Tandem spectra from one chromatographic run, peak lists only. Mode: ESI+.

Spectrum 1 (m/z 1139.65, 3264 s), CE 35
1081.46:100 1121.53:39 1082.50:9 1010.45:5 1053.50:5 1122.69:3

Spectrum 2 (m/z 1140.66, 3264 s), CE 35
1082.49:100 1081.54:63 1122.50:48 1121.49:20 1083.50:8 1011.57:6 1054.54:5 1010.43:4

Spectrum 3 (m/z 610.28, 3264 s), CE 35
448.21:100 397.23:90 449.26:23 577.20:21 398.21:20 195.11:19 365.25:15 436.16:13 368.18:10 236.13:9 578.30:9 366.34:5 591.22:4 224.19:4 592.22:4 174.08:3 434.13:3

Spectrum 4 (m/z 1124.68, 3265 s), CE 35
1066.51:100 1065.53:74 1106.52:24 1105.58:16 995.50:7 994.53:6 1038.56:6 1067.55:5 1037.47:5 864.48:3 1096.53:3

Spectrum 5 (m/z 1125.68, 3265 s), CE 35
1067.59:100 1066.78:53 1107.60:29 1106.82:11 996.54:8 1039.63:7 1065.96:7 1068.60:5 995.71:5 1097.61:5 865.49:4 1038.77:3

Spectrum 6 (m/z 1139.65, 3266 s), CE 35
1081.49:100 1121.49:35 1082.51:8 1010.48:5 1053.49:5 1122.59:3

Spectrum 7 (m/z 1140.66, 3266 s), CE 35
1082.50:100 1081.54:69 1122.53:41 1121.51:26 1083.46:6 1011.53:6 1054.50:5 1053.52:4 1010.49:4

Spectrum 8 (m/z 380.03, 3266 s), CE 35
311.96:100 311.13:24 310.00:7

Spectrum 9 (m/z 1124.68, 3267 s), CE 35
1066.51:100 1065.55:57 1106.57:27 1105.57:14 1067.54:8 995.53:8 1038.53:7 994.57:5 864.45:4 1096.54:4 1037.53:3

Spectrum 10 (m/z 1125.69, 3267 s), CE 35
1067.59:100 1066.80:62 1107.57:33 1066.05:13 1106.59:11 996.52:10 1068.64:7 1039.56:6 995.55:6 1097.62:4 1038.67:3

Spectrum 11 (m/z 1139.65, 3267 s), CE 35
1081.46:100 1121.48:37 1082.59:11 1053.53:4 1010.46:4 1122.59:4

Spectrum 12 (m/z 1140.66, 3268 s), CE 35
1082.49:100 1081.48:51 1122.46:39 1121.49:16 1083.58:7 1054.59:4 1011.50:4

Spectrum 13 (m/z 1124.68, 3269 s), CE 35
1066.51:100 1065.54:72 1106.55:26 1105.53:16 995.53:8 994.49:7 1038.55:7 1067.50:5 1037.49:4 1096.53:4 863.47:3 864.43:3

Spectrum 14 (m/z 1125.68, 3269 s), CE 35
1067.51:100 1066.45:52 1107.58:25 1106.67:12 1039.57:6 996.51:6 1068.66:5 995.55:5

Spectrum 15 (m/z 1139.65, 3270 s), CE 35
1081.46:100 1121.49:39 1082.58:9 1010.32:5 1053.45:4 1111.44:3

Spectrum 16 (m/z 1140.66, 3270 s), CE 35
1082.54:100 1122.56:39 1081.73:34 1121.76:11 1083.50:10 1011.49:5 1054.50:5 1112.56:4 1123.54:3

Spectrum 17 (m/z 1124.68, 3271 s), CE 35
1066.54:100 1106.57:26 1065.51:24 995.53:8 1067.54:7 1038.49:6 1105.69:6 864.36:4 994.58:3

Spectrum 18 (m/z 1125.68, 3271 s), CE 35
1067.57:100 1066.75:23 1107.66:23 996.56:8 1039.44:8 1107.05:7 1068.58:7 865.43:3 1097.66:3

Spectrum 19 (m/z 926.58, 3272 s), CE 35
585.48:100 567.50:24 855.51:19 599.55:13 493.42:13 307.30:8 335.20:6 515.35:6 475.54:4 575.66:4 353.21:4 501.52:3 423.60:3 309.50:3 333.27:3 729.25:3

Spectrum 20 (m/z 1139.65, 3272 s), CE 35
1081.45:100 1121.45:34 1082.55:9 1053.52:5 1122.62:5 1010.41:4

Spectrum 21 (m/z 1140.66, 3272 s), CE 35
1082.48:100 1122.59:36 1081.47:27 1121.67:13 1083.62:9 1011.49:6 1054.48:4

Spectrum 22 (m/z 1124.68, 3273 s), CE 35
1066.55:100 1065.52:55 1106.61:25 1105.72:16 995.55:9 1067.61:8 1038.60:7 994.55:5 864.43:3 863.45:3

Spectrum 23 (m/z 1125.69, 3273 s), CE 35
1066.70:100 1067.60:94 1107.59:30 1106.58:24 1065.96:19 995.60:8 996.53:8 1039.59:6 1038.64:5 864.49:4 1097.60:4 1096.58:4 865.43:3 1068.69:3

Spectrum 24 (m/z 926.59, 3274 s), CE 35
585.36:100 567.40:20 855.40:16 599.45:12 729.12:11 307.30:8 493.43:8 575.50:6 335.28:6 387.26:5 856.12:4 341.43:3

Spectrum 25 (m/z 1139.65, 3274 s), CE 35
1081.52:100 1121.53:38 1082.51:7 1010.45:5 1053.44:4

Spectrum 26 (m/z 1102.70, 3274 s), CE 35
666.29:100 665.17:82 1084.47:50 1044.34:36 648.26:35 485.62:26 647.31:24 893.27:13 892.35:13 607.29:12 486.29:11 504.21:8 632.27:8 608.34:7 537.43:6 339.23:5 487.26:5 989.63:5 515.24:5 505.20:5 971.31:5 1074.45:4

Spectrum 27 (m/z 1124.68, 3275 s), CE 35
1066.55:100 1065.70:36 1106.55:27 1067.54:9 995.54:9 1038.60:7 1105.64:6 994.77:4 1107.63:4 864.45:3

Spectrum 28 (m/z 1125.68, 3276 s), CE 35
1067.53:100 1066.48:54 1107.51:27 1106.50:11 996.51:8 1068.52:6 1039.58:6 995.54:5 1097.58:4 1038.67:3 865.47:3

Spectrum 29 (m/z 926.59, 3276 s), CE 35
585.45:100 855.59:34 567.49:30 599.46:13 335.28:10 475.31:9 575.55:8 493.37:7 501.48:6 301.25:5 309.22:5 347.48:4 443.62:4

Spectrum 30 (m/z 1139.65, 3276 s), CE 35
1081.45:100 1121.49:37 1082.60:11 1010.50:5 1053.53:5 1122.59:4

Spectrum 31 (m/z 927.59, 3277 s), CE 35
586.37:100 585.48:61 856.54:34 568.56:27 335.30:26 494.49:13 599.31:13 476.32:9 600.41:9 447.63:9 472.36:7 328.98:7 482.45:7 746.66:7 383.43:7 576.47:7 567.43:7 475.32:6 305.17:6 409.70:6 575.57:5 493.36:5

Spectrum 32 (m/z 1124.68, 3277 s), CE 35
1066.57:100 1065.65:39 1106.58:26 995.50:10 1105.71:8 1067.55:7 1038.58:6 1096.57:4 864.46:4 994.50:3

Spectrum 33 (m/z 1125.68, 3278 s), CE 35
1067.60:100 1066.76:58 1107.57:27 1106.55:9 996.54:8 1039.56:7 1065.88:7 1068.64:6 1097.64:4 995.54:4

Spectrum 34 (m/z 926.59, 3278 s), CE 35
585.39:100 567.43:34 855.47:28 493.56:16 599.40:9 511.47:8 335.36:7 337.40:5 483.21:4 291.35:4 383.04:4 475.38:4 333.32:3 487.45:3 329.31:3 437.30:3

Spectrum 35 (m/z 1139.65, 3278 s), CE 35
1081.50:100 1121.50:41 1082.59:10 1053.47:4 1010.55:4 1122.54:4

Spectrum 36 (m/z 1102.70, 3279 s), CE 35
666.33:100 665.21:61 1084.46:53 648.31:30 1044.34:29 647.15:21 485.30:21 486.16:18 608.31:13 892.42:11 339.18:11 893.21:9 971.46:9 607.15:8 891.17:6 504.12:6 989.44:6 371.99:6 340.19:5 746.34:5 599.23:4 391.17:4

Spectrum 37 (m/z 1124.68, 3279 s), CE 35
1066.52:100 1065.50:35 1106.57:26 995.51:8 1105.56:8 1067.64:5 1038.53:5 994.51:3 1096.64:3

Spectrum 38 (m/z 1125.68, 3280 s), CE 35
1067.53:100 1066.53:65 1107.52:28 1106.51:13 996.54:8 1039.58:6 995.59:5 1068.56:4 865.44:3

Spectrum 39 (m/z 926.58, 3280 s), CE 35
585.39:100 855.58:36 567.42:20 599.34:12 575.36:9 493.39:8 423.39:7 729.00:5 335.39:5 447.02:4 501.35:4 489.39:4 615.19:4 577.58:4 515.15:4 401.33:4 511.38:3 529.53:3

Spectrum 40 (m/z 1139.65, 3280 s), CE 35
1081.46:100 1121.49:37 1082.50:10 1010.46:6 1053.47:5 1122.52:4

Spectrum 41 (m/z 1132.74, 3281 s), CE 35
879.68:100 1021.97:84

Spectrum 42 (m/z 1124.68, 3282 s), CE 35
1066.52:100 1106.53:25 1065.49:19 1067.63:9 995.59:7 1038.53:5 1105.67:4 1096.62:3

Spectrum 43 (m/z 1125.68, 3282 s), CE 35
1067.57:100 1066.64:86 1107.57:25 1106.57:23 1065.96:18 995.53:8 996.52:7 1039.60:6 1038.64:6 1097.54:4 864.49:4 1068.55:4 865.55:3

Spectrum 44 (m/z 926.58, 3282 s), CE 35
585.32:100 599.53:41 855.49:33 567.27:24 335.27:20 575.53:16 307.29:9 391.28:7 461.36:7 493.60:6 854.80:6 511.50:5 591.17:4 343.35:4 317.32:4 747.15:4 693.01:4 503.33:3 475.38:3

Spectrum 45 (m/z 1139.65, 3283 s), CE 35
1081.43:100 1121.53:35 1082.48:10 1053.51:5 1010.40:5 1122.63:4

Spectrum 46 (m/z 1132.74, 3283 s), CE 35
1104.47:100 384.05:61

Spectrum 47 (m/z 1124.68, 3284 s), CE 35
1066.55:100 1065.55:63 1106.59:25 1105.62:17 995.51:9 1067.56:6 1038.59:6 994.47:5 1037.67:4 1096.63:3 863.48:3

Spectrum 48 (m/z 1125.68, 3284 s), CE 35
1067.54:100 1066.49:43 1107.62:24 1106.79:12 996.52:8 1039.52:6 1068.49:5 995.54:4 1097.58:4 865.50:3

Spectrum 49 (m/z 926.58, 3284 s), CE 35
585.41:100 855.48:61 567.33:32 599.52:27 575.26:21 529.42:16 355.29:14 493.58:12 461.17:8 356.96:8 309.25:7 745.40:7 305.18:6 511.40:6 501.21:6 645.69:6 337.24:6 837.56:6 487.65:5 448.72:5 586.64:5 627.53:4

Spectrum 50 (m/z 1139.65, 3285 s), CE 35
1081.48:100 1121.50:39 1082.45:10 1010.42:5 1122.55:5 1053.48:4

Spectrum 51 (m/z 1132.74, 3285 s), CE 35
594.65:100 896.57:51

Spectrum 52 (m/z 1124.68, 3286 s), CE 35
1066.53:100 1065.52:56 1106.56:25 1105.55:13 995.53:8 994.49:6 1067.52:6 1038.54:6 1096.61:4 864.50:3 1037.48:3

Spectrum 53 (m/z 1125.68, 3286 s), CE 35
1067.61:100 1066.75:55 1107.58:28 1106.72:10 996.55:8 1068.68:8 1039.59:6 995.55:5 1065.79:5 1097.60:4 865.46:4 1038.45:3

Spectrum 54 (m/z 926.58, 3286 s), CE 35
855.45:100 585.40:100 567.38:38 599.41:34 575.55:32 511.53:13 559.43:10 877.27:9 335.05:9 351.22:8 549.43:8 459.54:7 647.38:7 574.74:6 545.43:6 435.49:6 447.61:5 641.86:5 367.62:5 341.16:5 890.36:5 324.35:5

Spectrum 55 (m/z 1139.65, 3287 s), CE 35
1081.50:100 1121.50:39 1082.63:11 1122.62:5 1010.51:5 1053.47:4

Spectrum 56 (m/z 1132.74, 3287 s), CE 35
322.41:100 958.68:63 852.39:55 1072.87:54 355.09:25 1074.58:14

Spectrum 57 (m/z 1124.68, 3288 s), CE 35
1066.57:100 1106.60:24 1065.73:22 1067.65:10 1038.55:8 995.56:8 864.41:4 1105.78:3

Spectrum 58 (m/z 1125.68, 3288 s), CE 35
1067.53:100 1066.47:79 1107.58:28 1106.66:16 996.51:7 995.50:7 1039.58:6 1068.59:5 1097.58:4 864.42:4 1038.52:3

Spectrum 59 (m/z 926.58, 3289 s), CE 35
585.46:100 855.50:75 599.47:22 575.40:21 567.47:20 307.19:15 337.69:15 837.40:14 493.32:14 451.49:11 839.54:9 377.23:9 594.08:8 333.09:8 856.87:8 355.17:7 369.46:7 601.44:7 729.11:6 260.88:6 287.17:6 840.38:6

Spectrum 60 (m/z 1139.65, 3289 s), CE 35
1081.50:100 1121.51:37 1082.49:10 1053.48:5 1122.54:4 1111.58:4 1010.63:3

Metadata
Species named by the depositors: Spinacia oleracea
Instrument: LTQ-FT (Thermo Fisher Scientific)
Sample: organism: Spinacia oleracea; treatment: normal film; tissue: leaf; cultivar: Kurohaminstarland
